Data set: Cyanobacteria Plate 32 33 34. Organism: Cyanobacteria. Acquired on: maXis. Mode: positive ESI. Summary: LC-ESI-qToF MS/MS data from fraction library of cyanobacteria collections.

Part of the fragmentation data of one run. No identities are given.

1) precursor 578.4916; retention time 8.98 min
578.4888	100
576.4783	88
364.3000	54
476.3896	43
448.3544	30
474.3774	21
488.3904	20
477.3921	16
224.1412	16
392.3318	14
365.3021	12
211.1344	12
475.3750	11
489.3961	10
575.4929	10
558.4662	10
378.3174	9
280.2086	9
390.3178	9
435.3945	8
518.4348	7
364.3623	7
411.4496	7
366.3169	6
560.4873	6
391.3181	6
490.4061	6
576.5887	6
266.1873	6
351.2944	6
456.4186	6
281.2144	6
308.2324	6
407.3508	5
121.0668	5
460.4006	5

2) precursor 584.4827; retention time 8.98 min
584.4809	100
105.0703	18
358.3463	9
148.1132	8
106.0734	7
480.4297	7
582.5200	6
358.4242	5
224.1366	5
581.5126	5
359.3540	5
498.4252	4
465.4197	4
582.4716	4
337.1091	4
569.4741	4
456.4182	3
486.3636	3

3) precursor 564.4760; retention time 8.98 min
562.4969	100
561.4785	18
462.3764	12
463.3770	8
105.0690	8
526.5045	7
480.4209	7
337.1065	7
356.3272	6
544.4832	6
393.3270	6
238.1574	6
254.0984	6
382.3497	6
440.4202	5
466.4036	5
132.0816	4
378.3165	3
178.1211	3
562.1324	3

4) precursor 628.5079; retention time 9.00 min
628.5084	100
540.4177	72
416.3303	37
541.4229	30
417.3331	22
500.3892	17
320.2354	13
626.4905	11
444.3662	9
105.0706	9
610.4907	8
253.1809	8
224.1411	8
498.4050	6
388.2961	6
436.3427	6
543.4359	6
443.3434	6
459.3887	6
625.4880	6
508.4461	6
626.3826	5
414.3098	5
514.4076	5
281.2086	5
611.5026	5
430.3457	5
238.1575	5
121.0636	5
267.1986	5
266.1925	5
346.2549	5
446.3544	4
496.3710	4
457.3640	4
499.4102	4

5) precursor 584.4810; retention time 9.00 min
584.4835	100
105.0690	11
582.4715	5
566.4832	5
456.4264	4
148.1130	4
500.3839	4
498.4314	4
390.3174	4
582.5236	4
581.5116	3
465.4313	3
486.4321	3
358.3506	3
320.2415	3
457.3847	2

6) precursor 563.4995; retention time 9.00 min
563.5002	100
560.4813	48
561.4808	42
105.0709	31
420.3619	10
462.3750	8
392.3407	8
463.3707	8
434.3407	5
364.3039	5
546.4683	5
449.4044	4
204.1727	4
106.0740	4

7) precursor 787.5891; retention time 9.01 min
787.5910	100
279.1970	3
191.0013	3
249.0035	3
230.9933	3
439.2112	3
785.4878	2
195.1135	2

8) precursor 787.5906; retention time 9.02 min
787.5907	100
143.1409	1
133.0892	1
772.6047	1
149.0917	1
144.1431	1
117.0726	1
785.5020	1
734.5792	1
785.6190	1
510.4028	1
137.0928	1
138.1003	1
783.4863	1
198.0628	1
211.2027	1
254.2267	1
466.5268	1
574.4446	1
784.6721	1

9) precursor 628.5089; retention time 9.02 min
628.5076	100
416.3307	60
540.4189	47
626.4921	26
541.4211	18
500.3860	13
417.3318	12
542.4303	9
253.1813	9
238.1585	9
610.4892	8
402.3076	8
430.3475	7
498.4106	7
105.0694	7
611.5028	6
445.3581	6
360.2719	6
512.4236	6
625.4789	6
334.2456	5
267.1890	5
459.3841	5
501.3916	5
418.3390	5
508.4505	5
504.4135	5
626.3942	5
415.3159	4
346.2557	4
499.4124	4
224.1386	4
266.1899	4
414.3133	4
444.3585	4
388.3003	4

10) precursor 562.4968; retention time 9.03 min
562.4969	100
560.4816	35
559.4666	14
105.0700	11
462.3699	7
440.4247	4
448.3886	4
148.1135	3
436.3513	2
364.3019	2
559.5873	2
132.0894	2
463.3690	2

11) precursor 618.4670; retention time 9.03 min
618.4647	100
392.3310	15
616.5062	15
408.3280	11
406.3454	10
464.4126	10
121.0636	8
616.4136	8
477.9859	7
492.3850	7
404.3349	6
464.3808	6
475.9984	6
109.0981	6
211.1331	6
490.4026	6
615.4644	6
480.3773	5
269.9938	5
288.2666	5
393.0282	5
372.3204	5
540.0099	4
402.3063	4
331.9485	4
532.4191	4
616.3215	4
105.0697	4

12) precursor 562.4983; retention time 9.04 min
562.4977	100
560.4816	34
559.4721	15
105.0697	8
364.2912	4
148.1110	3
463.3758	3
560.6144	2
456.4220	2
225.1496	2
106.0746	2
558.4641	2
559.8564	2
392.3340	2
224.1425	2
280.2100	1
434.3437	1
388.4445	1
135.1183	1

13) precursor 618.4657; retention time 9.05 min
618.4645	100
616.5081	27
492.3843	17
105.0715	15
392.3296	13
615.4685	12
372.3269	12
616.3165	10
616.4139	9
416.3321	8
500.3999	8
437.3391	7
615.5602	7
393.3236	7
393.9639	7
464.3904	7
408.3267	7
331.9554	6
451.3826	6
604.5085	6
532.4195	6
422.3264	6

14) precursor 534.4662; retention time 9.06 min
534.4650	100
532.4526	53
414.4153	21
105.0682	18
415.4138	17
121.0645	16
480.8926	11
428.3804	9
148.1132	8
532.3325	8
172.1025	7
106.0761	6

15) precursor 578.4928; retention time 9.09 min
578.4920	100
392.3305	89
364.2989	66
476.3888	43
448.3568	43
477.3922	22
393.3338	22
365.3023	21
576.4747	20
449.3594	14
105.0687	12
224.1431	8
225.1517	7
280.2070	7
560.4820	7
211.1330	7
238.1586	6
575.4534	5
322.2514	5
406.3426	5
478.3878	4
490.3954	4
366.3029	4
489.3890	4
407.3492	4
561.4865	3
378.3159	3
545.4849	3
434.3798	3
351.2854	3
450.3677	3
436.3604	3
226.1530	3
394.3351	3
267.1941	3
382.3488	3

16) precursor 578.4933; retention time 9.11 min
578.4926	100
392.3313	63
476.3877	46
364.2992	39
448.3570	36
393.3342	23
576.4756	20
477.3938	15
449.3583	14
365.3031	13
105.0700	6
224.1429	6
450.3629	6
238.1580	5
474.3744	5
478.3951	5
394.3362	5
560.4812	4
488.3889	4
225.1511	4
406.3479	4
575.4717	4
308.2337	4
366.3073	3
211.1356	3
280.2054	3
435.3805	3
407.3539	3
281.2068	2
378.3149	2
504.4188	2
490.3955	2
390.3141	2
267.1972	2
294.2218	2
436.3904	2

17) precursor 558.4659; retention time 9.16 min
558.4661	100
105.0702	27
556.5082	9
456.4189	6
454.4057	6
556.4591	5
238.1590	5
370.3475	5
429.4020	4
469.4217	4
224.1435	4
364.2946	4
121.0623	4
455.4134	4
384.3591	4
103.0553	3
365.3122	3
555.5213	2
190.1638	2
456.3517	2
440.4326	2
556.3171	2

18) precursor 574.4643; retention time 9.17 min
476.3893	100
574.4621	95
392.3304	94
364.3005	78
448.3571	67
572.4783	46
105.0694	45
406.3464	23
224.1426	20
211.1350	18
378.3138	16
365.3016	15
238.1575	13
392.2903	12
449.3549	10
178.1224	10
426.4751	10
280.1984	9
148.1091	9
475.3719	8
390.3089	8
366.3149	8
106.0723	8
409.3528	8
225.1513	7
322.2615	7
420.3614	7
571.4559	7
474.3851	6
320.2404	6
488.3856	6
336.2492	5
477.3971	5
236.1403	5

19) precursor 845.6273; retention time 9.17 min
845.6322	100
841.4908	6
842.6152	5

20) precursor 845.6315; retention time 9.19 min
845.6321	100
143.1459	5
842.6657	4
842.4977	3
843.5175	3
198.0634	3

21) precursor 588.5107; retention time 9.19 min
588.5120	100
586.4957	43
585.4850	22
402.3373	10
462.3713	8
488.3939	8
392.3343	8
148.1133	7
105.0700	6
586.3529	6
467.4587	6
388.3969	5
267.1986	5
490.3949	5
378.3114	5
224.1424	5
464.4250	5
225.1504	4
393.3325	4
358.3533	4
474.4211	4
542.4626	4
359.3560	4
120.0560	4

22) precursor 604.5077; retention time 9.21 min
604.5063	100
602.4926	76
390.3147	30
516.4206	27
474.3716	21
392.3319	19
418.3454	18
502.4034	12
500.3844	11
393.3396	10
475.3776	9
601.5131	8
587.4983	8
514.4001	8
404.3268	7
419.3515	7
121.0629	7
517.4222	7
391.3201	7
225.1530	6
503.4088	6
484.4480	6
306.2123	6
406.3468	5
320.2336	5
586.4988	5
105.0722	5
432.3573	5
518.4211	5
322.2155	5
416.3305	5
488.4118	4
238.1572	4
460.3940	4
584.4695	4
602.0853	4

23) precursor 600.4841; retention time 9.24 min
598.5505	100
514.3980	99
516.4174	93
474.3749	81
390.3161	79
105.0706	76
418.3434	75
598.4966	75
392.3260	61
597.4841	41
433.3674	41
211.1374	40
560.4728	38
334.2547	37
391.3174	35
472.3578	35
283.1535	33
416.3322	33
501.3917	33
404.3264	31
482.4296	30
464.3787	30
484.4620	30
393.3404	29
238.1549	28
321.2456	28
195.0055	26
214.9853	25
517.4243	25
502.4055	24
500.3931	23
266.1837	23
280.1961	22
264.2658	21

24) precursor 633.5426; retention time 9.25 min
630.5216	100
631.5269	69
633.5447	51
528.4291	47
464.3929	27
529.4272	26
416.3282	25
224.1404	21
558.4601	18
630.6523	18
589.5184	16
435.3394	15
105.0683	14

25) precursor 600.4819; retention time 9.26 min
516.4199	100
598.4939	65
600.4776	62
598.5424	60
390.3134	58
392.3329	52
474.3687	36
597.4813	31
416.3298	24
418.3465	23
430.4082	23
500.3915	21
238.1600	21
224.1467	20
502.3993	19
267.2026	18
462.3689	18
586.4961	17
434.3779	17
584.4809	17
105.0685	16
458.3372	16
336.2650	16
501.3824	15
482.4306	15
488.4160	15
598.4211	15
517.4210	15
350.2879	13
420.3631	13
391.3119	12
252.1758	12
330.3185	12
369.3279	11
562.5041	11

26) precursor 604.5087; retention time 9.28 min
604.5087	100
516.4187	50
392.3312	24
517.4222	22
418.3468	21
602.4922	18
390.3156	14
474.3714	13
393.3341	11
502.4084	9
420.3587	8
475.3834	6
419.3520	6
434.3790	6
225.1490	6
105.0699	5
503.4065	5
586.4936	5
601.4758	5
500.3828	4
391.3167	4
224.1427	4
488.4200	4
238.1578	4
476.3800	4
330.3152	3
432.3659	3
433.3723	3
394.3389	3
321.2386	3
514.4001	3
211.1361	3
334.2525	3
407.3501	3
435.3753	3
320.2348	3

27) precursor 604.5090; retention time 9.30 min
604.5077	100
516.4189	62
392.3302	34
517.4219	22
602.4926	17
474.3738	13
390.3148	13
418.3469	12
502.4020	12
393.3340	8
224.1430	7
488.4199	7
225.1507	7
238.1577	7
518.4296	6
503.4080	5
391.3217	5
586.4939	5
475.3724	5
420.3642	5
211.1368	4
406.3488	4
320.2333	4
432.3625	4
421.3638	4
105.0693	4
419.3513	3
504.4179	3
280.2037	3
405.3424	3
435.3842	3
601.4907	3
330.3106	3
348.2741	2
433.3684	2
476.4268	2

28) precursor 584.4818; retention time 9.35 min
584.4822	100
105.0701	15
582.5204	9
392.3299	7
582.4697	6
148.1103	6
371.3456	5
267.1923	5
358.3434	5
466.4441	5
464.4284	4
482.4274	4
480.4283	4
582.3736	4
225.1523	4
278.2804	4
211.1340	4
581.4615	4
198.0738	4
224.1495	3

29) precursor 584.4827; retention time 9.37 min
584.4822	100
105.0685	26
582.4693	16
582.5228	12
198.0667	8
406.3465	8
581.5472	8
382.3452	7
329.2427	7
392.3267	6
480.4264	6
452.3819	6
582.3562	5
106.0735	5

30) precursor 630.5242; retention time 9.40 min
630.5229	100
628.5049	36
416.3305	23
542.4351	19
543.4398	18
500.3899	16
501.3880	16
418.3473	15
105.0710	15
417.3395	13
225.1518	11
528.4232	11
224.1450	8
402.3181	8
280.2127	8
588.5192	8
333.2426	8
627.4967	7
444.3614	7
540.4222	7
460.4014	7
529.4236	7
628.2681	6
238.1591	6
419.3454	6
613.5180	5
544.4410	5
459.3826	5
518.4429	5
